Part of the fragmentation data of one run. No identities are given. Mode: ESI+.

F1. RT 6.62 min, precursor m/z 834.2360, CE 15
430.088 ; intensité 129
358.064 ; intensité 167
357.068 ; intensité 582
356.067 ; intensité 406
355.069 ; intensité 1000
341.017 ; intensité 265
283.050 ; intensité 234
282.053 ; intensité 330
281.050 ; intensité 708
268.000 ; intensité 151
266.999 ; intensité 245
221.083 ; intensité 502
207.030 ; intensité 196
147.065 ; intensité 167

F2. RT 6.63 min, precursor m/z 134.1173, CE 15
134.116 ; intensité 1000

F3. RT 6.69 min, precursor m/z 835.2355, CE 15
810.601 ; intensité 198
357.065 ; intensité 1000
356.075 ; intensité 206
356.066 ; intensité 624
355.073 ; intensité 383
343.013 ; intensité 218
341.013 ; intensité 303
327.970 ; intensité 198
283.050 ; intensité 243
282.053 ; intensité 301
266.998 ; intensité 502
223.080 ; intensité 219
222.085 ; intensité 202
221.084 ; intensité 583

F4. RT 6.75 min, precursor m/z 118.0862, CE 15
118.087 ; intensité 1000
105.850 ; intensité 209
103.856 ; intensité 286
103.828 ; intensité 202
101.380 ; intensité 176

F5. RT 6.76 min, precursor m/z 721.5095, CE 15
721.501 ; intensité 1000
564.632 ; intensité 560
524.332 ; intensité 284
495.126 ; intensité 396
492.693 ; intensité 261
469.123 ; intensité 485
463.114 ; intensité 336
451.993 ; intensité 291
431.117 ; intensité 239
426.036 ; intensité 343
383.143 ; intensité 254
255.236 ; intensité 634
207.037 ; intensité 896
133.088 ; intensité 545

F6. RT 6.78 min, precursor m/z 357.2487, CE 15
357.251 ; intensité 221
327.182 ; intensité 68
298.174 ; intensité 62
278.165 ; intensité 70
269.304 ; intensité 105
268.297 ; intensité 1000
245.123 ; intensité 117
229.152 ; intensité 281
228.766 ; intensité 171
212.925 ; intensité 128
207.112 ; intensité 78
180.105 ; intensité 60
174.131 ; intensité 82
157.178 ; intensité 86

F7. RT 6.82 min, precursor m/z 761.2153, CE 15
761.213 ; intensité 260
702.912 ; intensité 244
431.081 ; intensité 274
356.071 ; intensité 146
343.015 ; intensité 444
284.049 ; intensité 227
283.048 ; intensité 697
282.055 ; intensité 369
281.049 ; intensité 1000
266.996 ; intensité 164
223.079 ; intensité 170
221.085 ; intensité 191
207.038 ; intensité 149
147.066 ; intensité 144

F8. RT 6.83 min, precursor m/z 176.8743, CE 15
166.145 ; intensité 297
165.136 ; intensité 547
162.094 ; intensité 859
158.100 ; intensité 781
151.124 ; intensité 672
148.076 ; intensité 344
138.115 ; intensité 250
136.048 ; intensité 250
135.100 ; intensité 307
130.068 ; intensité 484
127.986 ; intensité 1000
120.983 ; intensité 297
119.071 ; intensité 578
117.067 ; intensité 281

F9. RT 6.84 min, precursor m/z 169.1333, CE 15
169.132 ; intensité 545
167.072 ; intensité 1000
135.080 ; intensité 678
127.052 ; intensité 341
124.084 ; intensité 318
109.077 ; intensité 341

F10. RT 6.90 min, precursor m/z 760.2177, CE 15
430.087 ; intensité 185
355.069 ; intensité 197
343.012 ; intensité 222
341.016 ; intensité 423
326.964 ; intensité 185
283.053 ; intensité 231
283.046 ; intensité 248
282.056 ; intensité 273
282.049 ; intensité 443
281.050 ; intensité 1000
266.998 ; intensité 203
221.085 ; intensité 194
207.032 ; intensité 218
147.066 ; intensité 326

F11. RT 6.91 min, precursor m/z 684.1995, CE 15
430.091 ; intensité 135
430.078 ; intensité 138
429.087 ; intensité 607
400.981 ; intensité 157
355.068 ; intensité 285
343.015 ; intensité 261
342.017 ; intensité 332
341.019 ; intensité 1000
341.010 ; intensité 271
281.051 ; intensité 330
266.998 ; intensité 188
221.083 ; intensité 412
207.033 ; intensité 499
147.067 ; intensité 305

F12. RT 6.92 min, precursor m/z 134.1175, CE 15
106.066 ; intensité 1000

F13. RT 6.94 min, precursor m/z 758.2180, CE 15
503.106 ; intensité 157
429.088 ; intensité 207
415.036 ; intensité 128
355.068 ; intensité 173
342.017 ; intensité 114
341.017 ; intensité 410
326.965 ; intensité 96
283.048 ; intensité 152
282.051 ; intensité 262
281.050 ; intensité 1000
221.084 ; intensité 328
207.032 ; intensité 202
149.044 ; intensité 106
147.065 ; intensité 202

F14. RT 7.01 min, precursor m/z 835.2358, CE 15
358.071 ; intensité 298
357.065 ; intensité 851
356.073 ; intensité 301
356.064 ; intensité 427
355.069 ; intensité 872
343.014 ; intensité 308
341.019 ; intensité 333
283.047 ; intensité 322
282.052 ; intensité 717
281.051 ; intensité 1000
267.000 ; intensité 393
221.083 ; intensité 858
207.035 ; intensité 328
147.066 ; intensité 418

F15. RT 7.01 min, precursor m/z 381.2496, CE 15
381.246 ; intensité 1000
363.094 ; intensité 194
345.282 ; intensité 219
342.017 ; intensité 329
341.019 ; intensité 323
331.668 ; intensité 245
301.264 ; intensité 226
291.308 ; intensité 239
240.236 ; intensité 838
240.228 ; intensité 311
190.148 ; intensité 213
139.097 ; intensité 213
138.118 ; intensité 239
107.051 ; intensité 226

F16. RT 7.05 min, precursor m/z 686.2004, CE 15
686.190 ; intensité 311
357.068 ; intensité 597
355.073 ; intensité 480
344.019 ; intensité 303
343.011 ; intensité 766
342.014 ; intensité 557
341.018 ; intensité 1000
325.991 ; intensité 305
324.985 ; intensité 271
281.052 ; intensité 385
268.998 ; intensité 472
221.086 ; intensité 922
207.029 ; intensité 457
147.065 ; intensité 456

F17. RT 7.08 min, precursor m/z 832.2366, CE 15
832.239 ; intensité 146
357.066 ; intensité 215
356.069 ; intensité 297
355.069 ; intensité 1000
341.016 ; intensité 351
326.968 ; intensité 131
283.049 ; intensité 119
282.050 ; intensité 135
281.050 ; intensité 793
267.997 ; intensité 107
266.998 ; intensité 290
221.084 ; intensité 486
207.032 ; intensité 210
147.065 ; intensité 122

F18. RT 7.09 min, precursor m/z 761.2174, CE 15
417.031 ; intensité 239
416.030 ; intensité 206
355.065 ; intensité 260
343.014 ; intensité 332
341.016 ; intensité 425
284.046 ; intensité 375
283.048 ; intensité 732
283.043 ; intensité 309
282.051 ; intensité 1000
281.049 ; intensité 713
234.936 ; intensité 831
221.085 ; intensité 602
208.032 ; intensité 202
147.065 ; intensité 585

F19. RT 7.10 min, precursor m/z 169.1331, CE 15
157.090 ; intensité 857
153.102 ; intensité 1000
149.144 ; intensité 1000
130.079 ; intensité 678
128.063 ; intensité 536
112.921 ; intensité 536
100.074 ; intensité 536
100.036 ; intensité 743

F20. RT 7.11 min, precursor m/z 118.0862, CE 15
118.088 ; intensité 1000

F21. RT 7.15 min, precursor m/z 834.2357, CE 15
834.242 ; intensité 236
358.068 ; intensité 158
357.066 ; intensité 546
356.070 ; intensité 606
355.069 ; intensité 1000
341.018 ; intensité 329
283.048 ; intensité 228
282.051 ; intensité 439
281.050 ; intensité 768
266.998 ; intensité 265
222.084 ; intensité 229
221.084 ; intensité 452
207.035 ; intensité 165
147.066 ; intensité 202

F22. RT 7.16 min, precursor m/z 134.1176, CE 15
134.121 ; intensité 1000
119.035 ; intensité 889
111.630 ; intensité 556

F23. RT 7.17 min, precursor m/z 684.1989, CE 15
430.087 ; intensité 351
429.085 ; intensité 662
355.069 ; intensité 521
343.016 ; intensité 570
342.017 ; intensité 344
341.018 ; intensité 1000
341.012 ; intensité 420
324.987 ; intensité 275
281.052 ; intensité 346
266.999 ; intensité 317
222.086 ; intensité 200
221.085 ; intensité 425
207.033 ; intensité 723
147.067 ; intensité 195

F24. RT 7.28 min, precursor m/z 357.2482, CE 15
357.249 ; intensité 1000
319.735 ; intensité 73
298.178 ; intensité 68
268.995 ; intensité 49
268.307 ; intensité 58
268.300 ; intensité 77
268.293 ; intensité 106
229.153 ; intensité 580
225.125 ; intensité 67
207.113 ; intensité 133
179.118 ; intensité 121
142.085 ; intensité 64
130.084 ; intensité 53
124.076 ; intensité 124

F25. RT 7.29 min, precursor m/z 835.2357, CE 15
417.032 ; intensité 271
358.067 ; intensité 344
357.067 ; intensité 845
356.070 ; intensité 814
355.069 ; intensité 747
343.017 ; intensité 370
342.018 ; intensité 304
341.013 ; intensité 280
283.046 ; intensité 497
282.051 ; intensité 474
281.051 ; intensité 1000
266.998 ; intensité 618
222.086 ; intensité 293
221.083 ; intensité 769

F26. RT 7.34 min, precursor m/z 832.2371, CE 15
832.238 ; intensité 157
415.035 ; intensité 135
357.068 ; intensité 179
356.069 ; intensité 366
355.069 ; intensité 1000
341.022 ; intensité 136
341.015 ; intensité 157
282.050 ; intensité 190
281.051 ; intensité 773
266.999 ; intensité 316
222.086 ; intensité 121
221.084 ; intensité 512
207.032 ; intensité 154
147.066 ; intensité 208

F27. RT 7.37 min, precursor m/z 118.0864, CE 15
118.087 ; intensité 1000

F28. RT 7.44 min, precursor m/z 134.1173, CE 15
134.117 ; intensité 1000
119.040 ; intensité 418
118.066 ; intensité 291

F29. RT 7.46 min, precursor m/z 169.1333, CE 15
154.088 ; intensité 296
154.066 ; intensité 407
138.055 ; intensité 574
129.069 ; intensité 296
128.060 ; intensité 593
128.051 ; intensité 611
127.129 ; intensité 629
126.130 ; intensité 1000
124.108 ; intensité 296
112.063 ; intensité 629
107.062 ; intensité 296
103.114 ; intensité 352
100.074 ; intensité 352

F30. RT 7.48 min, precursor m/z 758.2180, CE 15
503.104 ; intensité 206
429.088 ; intensité 148
415.036 ; intensité 176
355.070 ; intensité 214
342.016 ; intensité 161
341.017 ; intensité 524
326.964 ; intensité 196
283.049 ; intensité 194
282.052 ; intensité 282
281.050 ; intensité 1000
266.998 ; intensité 134
221.084 ; intensité 361
207.032 ; intensité 193
147.066 ; intensité 245

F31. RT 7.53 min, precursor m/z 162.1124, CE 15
162.114 ; intensité 778
160.165 ; intensité 722
134.083 ; intensité 417
121.085 ; intensité 944
120.083 ; intensité 1000
118.088 ; intensité 497
118.084 ; intensité 947
105.069 ; intensité 632
102.092 ; intensité 437
101.009 ; intensité 639

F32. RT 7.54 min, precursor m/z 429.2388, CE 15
404.350 ; intensité 121
343.015 ; intensité 250
342.015 ; intensité 159
341.016 ; intensité 544
327.953 ; intensité 119
326.963 ; intensité 307
312.304 ; intensité 132
311.294 ; intensité 1000
309.277 ; intensité 143
207.033 ; intensité 466
176.875 ; intensité 226
147.066 ; intensité 493
146.098 ; intensité 124
137.045 ; intensité 189

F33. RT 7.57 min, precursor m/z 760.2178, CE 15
431.085 ; intensité 156
417.031 ; intensité 192
355.071 ; intensité 184
343.011 ; intensité 208
342.014 ; intensité 206
341.017 ; intensité 412
326.965 ; intensité 192
283.051 ; intensité 345
283.042 ; intensité 195
282.050 ; intensité 705
281.050 ; intensité 1000
266.998 ; intensité 189
221.083 ; intensité 322
147.065 ; intensité 387

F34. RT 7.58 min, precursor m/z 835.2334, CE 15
432.085 ; intensité 155
357.064 ; intensité 416
356.073 ; intensité 281
356.066 ; intensité 143
355.070 ; intensité 1000
343.016 ; intensité 127
342.015 ; intensité 209
282.051 ; intensité 307
281.050 ; intensité 477
266.994 ; intensité 185
221.087 ; intensité 329
221.081 ; intensité 349
207.032 ; intensité 151
147.064 ; intensité 134

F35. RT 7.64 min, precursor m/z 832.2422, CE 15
832.247 ; intensité 169
415.035 ; intensité 186
356.078 ; intensité 147
356.070 ; intensité 155
355.070 ; intensité 931
342.017 ; intensité 120
341.018 ; intensité 299
326.965 ; intensité 166
281.049 ; intensité 1000
267.000 ; intensité 294
221.084 ; intensité 883
208.033 ; intensité 109
207.032 ; intensité 169
147.066 ; intensité 266

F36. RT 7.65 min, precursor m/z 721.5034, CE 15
694.500 ; intensité 638
630.303 ; intensité 438
603.539 ; intensité 450
601.322 ; intensité 450
457.199 ; intensité 513
443.230 ; intensité 475
434.850 ; intensité 450
407.322 ; intensité 500
377.815 ; intensité 488
352.290 ; intensité 650
220.104 ; intensité 575
202.090 ; intensité 1000
184.071 ; intensité 587
114.892 ; intensité 475

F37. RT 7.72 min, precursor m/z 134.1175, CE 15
134.115 ; intensité 1000
122.083 ; intensité 900
119.036 ; intensité 950

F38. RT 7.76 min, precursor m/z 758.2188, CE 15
758.214 ; intensité 90
504.107 ; intensité 96
429.086 ; intensité 93
415.039 ; intensité 112
355.071 ; intensité 105
341.016 ; intensité 427
326.967 ; intensité 93
282.052 ; intensité 396
281.050 ; intensité 1000
266.999 ; intensité 144
221.083 ; intensité 382
207.035 ; intensité 113
207.029 ; intensité 118
147.065 ; intensité 275

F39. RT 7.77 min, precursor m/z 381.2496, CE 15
381.253 ; intensité 116
366.915 ; intensité 232
363.331 ; intensité 138
327.985 ; intensité 142
325.973 ; intensité 129
324.326 ; intensité 392
323.083 ; intensité 155
309.881 ; intensité 172
252.049 ; intensité 112
240.236 ; intensité 1000
240.229 ; intensité 148
176.873 ; intensité 120
176.132 ; intensité 129
144.140 ; intensité 116

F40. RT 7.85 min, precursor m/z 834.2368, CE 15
400.986 ; intensité 177
357.064 ; intensité 316
356.067 ; intensité 574
355.068 ; intensité 1000
328.963 ; intensité 189
326.966 ; intensité 288
283.045 ; intensité 192
282.050 ; intensité 358
281.050 ; intensité 737
268.994 ; intensité 178
266.998 ; intensité 280
221.083 ; intensité 551
207.033 ; intensité 192
147.065 ; intensité 380

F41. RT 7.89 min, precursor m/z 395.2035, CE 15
395.199 ; intensité 1000
384.011 ; intensité 204
344.065 ; intensité 222
337.125 ; intensité 222
336.133 ; intensité 347
331.956 ; intensité 222
296.289 ; intensité 367
278.858 ; intensité 178
278.031 ; intensité 218
255.155 ; intensité 209
231.245 ; intensité 218
215.790 ; intensité 222
206.853 ; intensité 182
114.093 ; intensité 338

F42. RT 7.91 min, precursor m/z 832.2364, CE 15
832.239 ; intensité 132
415.038 ; intensité 126
357.065 ; intensité 140
356.072 ; intensité 222
355.068 ; intensité 1000
341.019 ; intensité 144
281.052 ; intensité 571
266.998 ; intensité 272
222.086 ; intensité 133
221.086 ; intensité 335
221.081 ; intensité 144
207.033 ; intensité 144
149.045 ; intensité 110
147.065 ; intensité 179

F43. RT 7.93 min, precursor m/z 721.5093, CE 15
721.516 ; intensité 1000
677.238 ; intensité 632
574.295 ; intensité 524
552.299 ; intensité 524
551.346 ; intensité 542
503.405 ; intensité 650
425.290 ; intensité 560
418.316 ; intensité 560
394.836 ; intensité 524
380.275 ; intensité 687
236.890 ; intensité 705
198.148 ; intensité 687
184.079 ; intensité 958
133.089 ; intensité 705

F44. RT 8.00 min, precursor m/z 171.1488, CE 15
159.106 ; intensité 400
123.056 ; intensité 1000
111.090 ; intensité 233
100.077 ; intensité 633

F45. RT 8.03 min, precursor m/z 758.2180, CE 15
758.218 ; intensité 145
503.108 ; intensité 167
429.088 ; intensité 107
415.039 ; intensité 123
355.069 ; intensité 168
342.016 ; intensité 146
341.016 ; intensité 565
326.962 ; intensité 137
283.050 ; intensité 170
282.051 ; intensité 271
281.050 ; intensité 1000
266.999 ; intensité 116
221.085 ; intensité 296
207.032 ; intensité 245

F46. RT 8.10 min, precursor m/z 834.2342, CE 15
359.064 ; intensité 164
357.069 ; intensité 332
357.060 ; intensité 217
356.076 ; intensité 231
356.068 ; intensité 626
355.067 ; intensité 1000
342.017 ; intensité 161
341.016 ; intensité 183
283.046 ; intensité 323
282.048 ; intensité 513
281.051 ; intensité 897
266.999 ; intensité 429
221.084 ; intensité 548
147.066 ; intensité 375

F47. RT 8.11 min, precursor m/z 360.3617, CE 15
360.364 ; intensité 1000
349.175 ; intensité 165
320.954 ; intensité 149
303.230 ; intensité 149
269.298 ; intensité 165
268.306 ; intensité 278
268.300 ; intensité 858
268.291 ; intensité 196
244.161 ; intensité 176
236.937 ; intensité 229
213.088 ; intensité 165
200.085 ; intensité 171
195.093 ; intensité 139
119.084 ; intensité 192

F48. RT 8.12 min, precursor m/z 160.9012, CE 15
154.940 ; intensité 1000
148.078 ; intensité 180
146.087 ; intensité 233
129.067 ; intensité 100
122.073 ; intensité 187
120.984 ; intensité 147
120.104 ; intensité 100
118.039 ; intensité 260

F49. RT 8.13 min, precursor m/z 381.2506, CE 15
363.182 ; intensité 500
343.005 ; intensité 565
341.078 ; intensité 597
322.306 ; intensité 887
322.165 ; intensité 516
293.169 ; intensité 500
280.154 ; intensité 435
211.178 ; intensité 694
190.143 ; intensité 866
178.872 ; intensité 419
172.097 ; intensité 629
160.086 ; intensité 1000
112.114 ; intensité 468
104.107 ; intensité 500

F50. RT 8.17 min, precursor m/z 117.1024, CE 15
112.864 ; intensité 825
106.000 ; intensité 263
102.090 ; intensité 1000

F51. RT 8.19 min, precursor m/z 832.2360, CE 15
357.068 ; intensité 188
356.070 ; intensité 408
355.069 ; intensité 1000
341.019 ; intensité 224
326.964 ; intensité 108
283.046 ; intensité 120
282.049 ; intensité 116
281.053 ; intensité 486
281.046 ; intensité 280
266.999 ; intensité 403
221.089 ; intensité 123
221.084 ; intensité 406
207.030 ; intensité 163
147.065 ; intensité 167

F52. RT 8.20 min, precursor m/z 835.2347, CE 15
417.034 ; intensité 269
358.065 ; intensité 271
357.065 ; intensité 1000
356.074 ; intensité 295
356.067 ; intensité 386
355.069 ; intensité 690
343.015 ; intensité 364
283.049 ; intensité 643
282.047 ; intensité 337
281.051 ; intensité 765
281.045 ; intensité 263
268.997 ; intensité 340
223.083 ; intensité 482
221.083 ; intensité 360

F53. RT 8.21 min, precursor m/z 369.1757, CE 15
369.179 ; intensité 1000
324.325 ; intensité 542
281.051 ; intensité 171
275.124 ; intensité 244
268.266 ; intensité 333
268.000 ; intensité 149
266.996 ; intensité 428
250.967 ; intensité 229
245.100 ; intensité 149
242.934 ; intensité 149
221.097 ; intensité 146
197.095 ; intensité 174
194.081 ; intensité 175
192.086 ; intensité 364

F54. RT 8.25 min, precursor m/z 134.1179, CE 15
134.118 ; intensité 1000
117.058 ; intensité 235
110.060 ; intensité 482

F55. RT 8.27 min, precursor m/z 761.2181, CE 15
761.217 ; intensité 166
749.134 ; intensité 148
429.089 ; intensité 206
357.063 ; intensité 143
356.067 ; intensité 160
343.014 ; intensité 645
342.014 ; intensité 265
341.017 ; intensité 228
283.047 ; intensité 747
282.050 ; intensité 499
281.049 ; intensité 1000
223.081 ; intensité 172
221.084 ; intensité 406
207.032 ; intensité 151

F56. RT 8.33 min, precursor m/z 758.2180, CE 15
503.108 ; intensité 113
429.086 ; intensité 94
415.035 ; intensité 141
355.067 ; intensité 135
342.018 ; intensité 143
341.017 ; intensité 349
326.965 ; intensité 118
283.049 ; intensité 103
282.051 ; intensité 147
281.051 ; intensité 1000
266.999 ; intensité 61
221.085 ; intensité 243
207.032 ; intensité 163
147.065 ; intensité 206

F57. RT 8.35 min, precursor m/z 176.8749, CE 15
161.078 ; intensité 676
151.065 ; intensité 580
135.078 ; intensité 1000
134.099 ; intensité 618
132.079 ; intensité 559
119.023 ; intensité 515
110.085 ; intensité 697
110.062 ; intensité 618
108.078 ; intensité 618
106.066 ; intensité 638

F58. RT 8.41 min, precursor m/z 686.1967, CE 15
431.084 ; intensité 355
430.087 ; intensité 459
402.982 ; intensité 362
357.072 ; intensité 495
357.064 ; intensité 443
355.070 ; intensité 923
343.015 ; intensité 1000
342.016 ; intensité 845
341.014 ; intensité 509
282.050 ; intensité 323
281.049 ; intensité 317
266.995 ; intensité 403
221.087 ; intensité 416
207.036 ; intensité 460

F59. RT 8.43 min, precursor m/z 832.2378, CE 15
832.229 ; intensité 126
429.088 ; intensité 133
415.036 ; intensité 154
356.065 ; intensité 209
355.069 ; intensité 1000
342.017 ; intensité 118
341.017 ; intensité 313
282.050 ; intensité 126
281.050 ; intensité 816
267.002 ; intensité 167
266.995 ; intensité 175
221.085 ; intensité 550
207.031 ; intensité 153
147.065 ; intensité 247

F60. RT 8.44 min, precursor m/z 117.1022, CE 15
113.700 ; intensité 1000

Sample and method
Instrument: Waters SYNAPT G2-S
